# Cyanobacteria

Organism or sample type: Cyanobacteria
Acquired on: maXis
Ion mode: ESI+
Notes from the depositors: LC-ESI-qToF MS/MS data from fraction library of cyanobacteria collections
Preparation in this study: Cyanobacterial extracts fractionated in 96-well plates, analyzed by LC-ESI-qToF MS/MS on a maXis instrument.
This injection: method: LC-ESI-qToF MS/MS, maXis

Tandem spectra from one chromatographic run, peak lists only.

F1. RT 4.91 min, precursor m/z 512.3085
m/e|rel. int. [%]
119.0869|6
135.0863|4
159.0910|4
205.0831|4
220.1706|5
231.0988|5
245.1500|4
251.1218|5
259.1094|4
261.1058|5
269.0862|5
276.1441|5
285.1217|4
338.8678|4
347.2544|5
349.9658|5
381.2489|4
400.2072|6
400.3875|4
402.1894|5
412.2209|5
416.1373|5
434.0796|4
444.1589|4
469.2402|4
487.2967|4
510.3500|5
512.3101|100

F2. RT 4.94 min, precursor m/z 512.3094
m/e|rel. int. [%]
121.0670|4
137.0944|4
145.1026|5
209.1132|5
232.1081|7
239.1178|4
277.1804|4
298.1475|4
312.1706|4
313.1870|4
344.1838|3
358.1891|3
362.1927|5
380.1578|3
389.1386|5
400.2089|4
407.1054|4
412.2225|9
413.2224|5
413.7253|3
425.1863|4
456.7411|4
465.2054|4
469.2144|4
476.1718|3
479.5259|4
484.3297|3
512.3090|100

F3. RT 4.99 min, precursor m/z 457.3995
m/e|rel. int. [%]
112.0723|10
119.0848|7
134.1004|12
141.8488|10
148.0831|12
158.0851|13
165.0343|9
170.0806|9
182.0032|11
206.9026|8
211.0567|8
219.2090|8
223.0710|13
241.2458|8
268.0100|9
279.1317|7
287.1213|9
301.0996|8
315.1028|7
321.1333|8
346.1898|8
394.3141|8
398.3217|8
411.1912|10
421.1171|10
443.4881|10
454.2920|9
457.3986|100

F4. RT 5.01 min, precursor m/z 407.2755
m/e|rel. int. [%]
121.0692|9
144.0139|7
149.0972|11
161.0549|8
165.1263|7
176.9961|9
181.1025|9
207.0973|8
211.0770|8
229.0793|8
237.1462|14
246.1107|8
248.1097|7
249.1587|9
263.1357|8
270.0665|8
273.1100|8
284.9269|8
292.2222|9
293.1755|9
299.9405|8
305.1626|8
328.1649|10
337.2140|8
340.1586|13
361.1967|13
405.2241|21
407.2787|100

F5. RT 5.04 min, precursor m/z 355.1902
m/e|rel. int. [%]
97.1006|9
156.1105|8
160.0437|10
173.0443|10
189.1354|13
211.2128|7
227.1002|25
228.0623|9
253.0428|9
268.1367|24
273.1855|8
276.9713|8
278.1151|8
281.1335|8
285.1433|9
288.9179|9
289.0939|9
290.2116|8
293.2061|8
299.1206|8
300.1334|8
325.1830|30
331.1530|8
337.1822|9
338.1838|9
341.2494|8
353.0999|8
355.1889|100

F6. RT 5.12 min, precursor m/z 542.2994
m/e|rel. int. [%]
95.0874|4
173.0181|4
179.1444|4
193.0887|5
263.2355|4
274.1467|5
287.0638|4
291.1313|4
294.9977|4
315.1909|4
318.1906|5
327.2316|5
331.1529|7
349.1656|4
355.2683|5
382.2557|4
383.7474|6
399.7424|4
406.2583|5
430.2318|4
487.3140|4
490.2574|4
504.2715|4
509.3521|5
527.3836|4
539.2800|5
540.3080|6
542.2979|100

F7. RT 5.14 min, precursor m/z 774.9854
m/e|rel. int. [%]
523.3177|100
523.8185|50
524.3197|27
524.8204|5
525.3165|4
525.8147|2

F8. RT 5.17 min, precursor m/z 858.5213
m/e|rel. int. [%]
175.0816|8
188.0666|5
235.0909|4
240.2574|4
255.0567|3
274.1433|4
341.1425|4
355.1894|4
359.2063|3
367.7696|4
374.2302|6
380.1713|4
390.2242|4
415.2360|4
417.2133|6
447.2169|4
523.3046|4
524.1490|4
526.3245|100
527.3276|37
528.3268|7
529.3468|5
548.3102|20
549.3026|8
549.7594|4
563.2942|4
567.3161|3
836.5037|4

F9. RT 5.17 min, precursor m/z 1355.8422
m/e|rel. int. [%]
349.1645|7
360.1565|8
526.3239|100
527.3267|21
532.2689|27
542.2911|40
543.2910|18
560.3007|33
561.3059|9
572.2990|26
573.3157|10
612.3281|12
614.3368|7
652.3580|30
653.3631|8
670.3726|7
671.3680|9
726.3966|10
754.4301|18
755.4310|11
756.4241|7
834.4998|19
835.5047|14
852.5059|65
853.5089|39
854.5125|15
858.5204|34
1045.6165|11

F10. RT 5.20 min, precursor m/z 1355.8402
m/e|rel. int. [%]
374.2333|9
523.8253|6
526.3235|100
527.3265|25
532.2701|15
542.2896|32
543.2974|15
560.2996|29
572.3016|15
573.3013|11
612.3298|7
652.3618|18
653.3495|6
670.3738|8
714.4069|7
754.4307|19
755.4313|19
794.4642|7
834.4904|17
835.4990|7
852.5043|78
853.5061|54
854.5179|12
855.4996|8
856.4935|6
858.5181|44
859.5151|16
1047.6307|10

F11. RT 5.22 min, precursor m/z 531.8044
m/e|rel. int. [%]
164.1073|22
165.1174|4
190.0905|3
236.1449|2
280.0800|2
290.1421|2
346.2374|2
352.1245|2
368.6596|2
374.1632|3
374.2362|4
375.2303|2
378.1270|5
432.1641|2
440.7512|2
527.3318|5
528.3314|100
528.4323|2
529.3337|45
529.5120|2
531.8046|15

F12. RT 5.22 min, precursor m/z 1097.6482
m/e|rel. int. [%]
526.3256|100
527.3279|26
528.3318|8
542.2932|2
548.3091|7
588.2961|2
590.2992|3
594.3132|19
595.2428|3
595.3163|15
1051.6453|3

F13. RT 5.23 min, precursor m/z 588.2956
m/e|rel. int. [%]
133.1019|7
159.0557|7
164.1030|8
168.1008|8
246.1229|8
252.0576|8
256.0981|11
278.0824|8
332.1687|7
360.1599|10
378.1686|11
380.1719|9
406.1649|44
407.1619|17
416.1845|23
417.7526|9
422.2282|7
434.1957|20
451.2240|9
460.7643|8
523.2565|7
528.3263|8
542.2921|22
542.7936|7
543.2917|13
560.2996|13
561.2902|8
588.2941|100

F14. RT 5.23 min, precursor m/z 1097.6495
m/e|rel. int. [%]
406.1693|2
449.4630|2
523.3116|5
523.8137|4
526.3246|100
527.3264|42
528.3299|9
542.2949|3
543.2952|4
544.3091|2
548.3066|5
549.3080|3
550.2822|2
588.2982|2
589.2981|4
590.2984|3
591.2953|3
592.2976|2
594.3125|28
595.2484|3
595.3197|12
596.3157|2
917.4531|2
1047.6205|3
1051.6283|3

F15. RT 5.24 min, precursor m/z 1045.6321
m/e|rel. int. [%]
378.1772|3
526.3303|8
527.3285|4
528.3239|3
538.3250|4
539.3209|3
540.3329|2
542.2991|100
543.3026|29
544.2992|13
545.3010|6
547.2872|3
548.3083|4
561.3134|3

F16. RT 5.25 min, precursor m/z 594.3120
m/e|rel. int. [%]
107.0523|4
134.0565|3
164.1048|3
165.1108|3
183.0705|3
223.1309|8
224.0676|4
224.9771|4
295.1883|3
321.1651|5
335.1957|3
339.1716|3
346.2006|3
369.2328|3
387.2913|3
390.2355|5
391.2368|3
408.1938|3
420.1790|3
432.6664|3
439.1940|4
439.7655|4
526.3251|100
527.3287|35
527.9376|4
528.1853|3
528.3276|8
548.3047|9

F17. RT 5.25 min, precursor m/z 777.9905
m/e|rel. int. [%]
432.2501|3
523.3173|100
523.8190|80
524.3191|29
524.8215|10
525.3134|6
525.8123|4
531.3021|2

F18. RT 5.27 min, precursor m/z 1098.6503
m/e|rel. int. [%]
253.1250|4
339.0947|4
347.2530|4
408.1778|6
410.1503|4
475.2946|5
497.4749|4
502.1688|4
523.8167|4
525.2935|4
526.3228|100
527.3270|20
528.3276|7
542.2936|6
548.3069|4
549.3114|7
589.2963|4
593.2595|5
594.3094|16
595.2438|25
595.3193|5
596.2407|4
620.2585|4
746.3422|5
769.3457|6
829.4049|5
916.4475|5
1051.6461|12

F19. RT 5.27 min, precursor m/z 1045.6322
m/e|rel. int. [%]
239.2375|3
272.0747|3
285.1248|3
345.1868|3
374.2324|3
408.2140|3
430.9090|3
523.3112|3
523.4023|3
523.8125|3
524.8192|3
526.3239|24
527.3288|8
528.3310|3
537.2609|3
538.3201|6
541.1055|3
542.2990|100
543.3027|32
544.1780|3
544.2977|22
545.3122|5
548.3145|5
624.2249|3
709.8989|4
717.1763|3
744.3373|3
997.1671|3

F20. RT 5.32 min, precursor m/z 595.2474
m/e|rel. int. [%]
151.0668|7
157.0167|7
183.1188|7
186.0904|7
191.0201|7
216.0994|7
223.0706|9
246.9583|6
264.9683|10
275.1425|7
287.1646|7
309.2164|8
313.2011|8
338.0874|7
344.1889|7
369.2440|9
398.7161|6
432.2316|7
461.8797|6
466.0763|8
494.4519|6
526.3240|100
527.3304|41
528.3290|10
529.2687|10
575.3644|7
575.7606|7
595.2470|13

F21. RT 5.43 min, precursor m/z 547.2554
m/e|rel. int. [%]
124.0764|6
125.0655|8
135.0492|8
135.0837|7
152.0713|10
153.0545|13
161.1345|7
242.0993|7
247.1791|8
265.1301|9
270.2295|7
281.1031|6
314.0892|7
335.1772|8
341.2159|7
346.2225|8
347.2318|7
439.7861|7
454.9345|7
463.5063|7
467.2843|7
481.5404|7
511.2791|11
512.2796|20
525.3295|7
540.4155|7
544.2956|14
547.2557|100

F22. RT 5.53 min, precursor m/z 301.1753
m/e|rel. int. [%]
93.0701|8
107.0151|7
119.0889|6
129.0758|5
145.1033|7
146.1061|11
157.0939|9
159.0455|6
171.1122|5
172.0767|6
175.0367|6
175.1104|7
179.1122|6
181.1000|6
189.1050|7
207.1427|6
209.1266|5
239.0957|6
241.1561|10
255.1773|10
255.2441|6
264.1327|6
272.9118|8
280.1362|5
283.2097|6
295.1614|7
295.1990|6
301.1747|100

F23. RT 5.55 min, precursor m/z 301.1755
m/e|rel. int. [%]
93.0701|4
117.0691|4
117.9385|4
119.0954|4
121.0668|5
138.0021|5
143.0829|6
162.1551|4
164.0970|5
169.1265|5
170.0154|4
171.0367|7
185.1360|5
193.1272|4
199.0986|4
200.1425|4
207.1685|4
209.0029|5
214.8257|5
229.1180|6
239.0742|4
239.1142|4
243.1439|5
253.2007|5
255.1615|5
280.1362|4
291.1616|7
301.1757|100

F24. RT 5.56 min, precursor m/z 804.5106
m/e|rel. int. [%]
240.2943|2
263.1391|2
295.1574|53
296.1619|8
301.1759|4
313.1687|25
314.1713|5
331.1784|3
526.3227|100
527.3275|30
528.3303|8
529.3307|2
548.3032|4
551.3613|47
552.3651|26
553.3783|4
802.4748|3
804.5088|9

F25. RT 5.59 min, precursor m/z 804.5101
m/e|rel. int. [%]
263.1331|5
281.1414|2
295.1588|80
296.1604|13
301.1762|8
313.1683|59
314.1741|5
331.1790|4
332.1826|3
336.1815|2
366.1791|2
518.2067|2
519.3335|2
526.3235|100
527.3270|35
528.3275|4
529.3298|3
548.3078|5
549.3110|5
551.3618|87
552.3644|22
553.3699|2
804.5070|9

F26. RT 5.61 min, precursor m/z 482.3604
m/e|rel. int. [%]
104.1065|24
104.1362|6
107.0873|7
125.0018|15
151.1109|6
166.0646|6
184.0716|19
199.0591|7
241.1250|8
256.1671|6
260.0710|6
266.0584|6
272.1501|7
286.0866|8
291.1579|9
293.1444|10
301.1890|7
302.6933|7
313.1631|11
317.1547|7
373.1781|9
401.2236|7
410.6541|10
435.2697|7
449.7582|7
468.2573|6
479.2943|6
482.3604|100

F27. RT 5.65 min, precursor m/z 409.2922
m/e|rel. int. [%]
111.1261|8
117.0584|7
118.0769|8
135.0444|7
151.1158|6
175.1474|6
189.1657|7
214.1147|7
240.0878|8
249.1496|9
250.1511|7
272.7052|6
281.1447|6
289.1477|9
291.1443|7
295.1650|7
331.1627|6
351.1882|8
361.1948|7
367.2469|7
371.1587|6
373.2316|6
406.2699|14
406.7556|7
407.1811|13
407.2429|11
407.2802|24
409.2900|100

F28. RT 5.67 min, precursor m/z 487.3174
m/e|rel. int. [%]
96.9203|6
104.1059|6
164.1064|50
165.1102|12
190.0942|5
199.0509|6
214.1093|6
232.1438|6
276.1210|6
291.1991|6
295.1642|9
299.1139|7
333.8494|6
346.2373|28
347.2399|16
348.2405|5
360.2269|8
365.1522|6
374.2314|61
375.2368|18
406.0541|8
406.1684|7
410.2032|6
419.7175|6
436.2546|13
467.3196|6
468.2908|11
487.3180|100

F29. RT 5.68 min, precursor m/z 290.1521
m/e|rel. int. [%]
121.0014|15
121.0653|45
122.0643|9
135.1048|12
135.1256|13
164.1068|27
169.0596|17
179.0540|10
186.0446|11
188.0423|12
191.0864|12
203.0987|12
209.0609|10
226.0203|10
227.1017|16
229.1215|10
231.1155|16
239.0714|12
240.0989|13
241.1013|15
247.0587|16
249.1013|12
272.1437|37
273.1889|10
280.7409|10
281.1489|100
285.8986|10
290.1530|68

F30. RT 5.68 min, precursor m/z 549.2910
m/e|rel. int. [%]
96.0622|11
176.0672|12
201.1207|13
219.1000|9
246.0905|11
258.1366|11
269.1058|8
275.1998|8
276.1077|8
277.1537|8
281.1403|10
281.2104|8
282.1623|9
296.1544|8
326.2067|8
340.1770|8
346.2899|8
367.1584|13
368.1663|12
388.1539|10
390.1993|8
396.2094|9
403.1999|8
419.7665|8
420.7211|8
423.1820|8
546.7918|8
549.2900|100
